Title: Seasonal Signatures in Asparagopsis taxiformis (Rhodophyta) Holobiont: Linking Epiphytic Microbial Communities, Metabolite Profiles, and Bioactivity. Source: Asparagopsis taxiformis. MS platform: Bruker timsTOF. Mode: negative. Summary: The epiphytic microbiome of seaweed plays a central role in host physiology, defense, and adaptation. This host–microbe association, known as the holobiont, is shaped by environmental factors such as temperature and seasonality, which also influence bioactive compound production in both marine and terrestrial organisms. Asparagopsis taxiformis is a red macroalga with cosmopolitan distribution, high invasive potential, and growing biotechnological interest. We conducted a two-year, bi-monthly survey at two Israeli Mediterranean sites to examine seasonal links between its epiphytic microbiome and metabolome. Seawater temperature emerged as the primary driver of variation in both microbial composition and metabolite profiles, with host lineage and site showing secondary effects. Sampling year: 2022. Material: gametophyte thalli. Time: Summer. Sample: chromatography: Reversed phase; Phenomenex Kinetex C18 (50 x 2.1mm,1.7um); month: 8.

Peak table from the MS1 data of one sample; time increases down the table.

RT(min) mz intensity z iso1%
7.00 481.257 1.2e4 1 24
7.00 514.937 4.3e3 - -
7.00 516.935 3.5e3 - -
7.02 199.171 1.5e4 - -
7.05 344.828 1.2e4 - -
7.05 305.216 6.4e3 1 24
7.07 705.293 5.4e3 - -
7.07 565.035 4.9e3 - -
7.09 555.285 1.7e5 1 29
7.09 277.149 9.9e4 2 28
7.09 483.273 3.2e4 1 26
7.09 577.268 1.9e4 1 33
7.09 470.725 1.3e4 - -
7.09 278.148 1.2e4 2 24
7.09 599.249 9.8e3 1 25
7.09 297.244 8.7e3 1 21
7.09 639.241 4.8e3 - -
7.09 505.255 3.5e3 - -
7.12 353.201 8.8e3 - -
7.12 271.228 4.3e3 - -
7.16 586.279 4.1e3 - -
7.16 312.255 3.7e3 - -
7.18 325.185 5.3e4 1 20
7.18 397.227 5.8e3 - -
7.20 605.355 5.5e3 - -
7.24 421.227 5.8e4 1 24
7.24 293.179 2.0e4 1 19
7.28 284.157 9.2e3 2 32
7.28 295.228 7.2e3 1 23
7.29 319.231 3.9e3 - -
7.31 299.259 5.9e3 - -
7.38 653.375 3.3e4 1 36
7.38 713.397 2.3e4 1 37
7.38 675.357 8.7e3 1 36
7.41 225.186 4.4e3 - -
7.43 339.200 4.0e4 1 20
7.43 683.332 4.6e3 - -
7.46 463.292 5.2e3 - -
7.48 653.301 4.4e3 - -
7.50 595.045 1.1e4 1 24
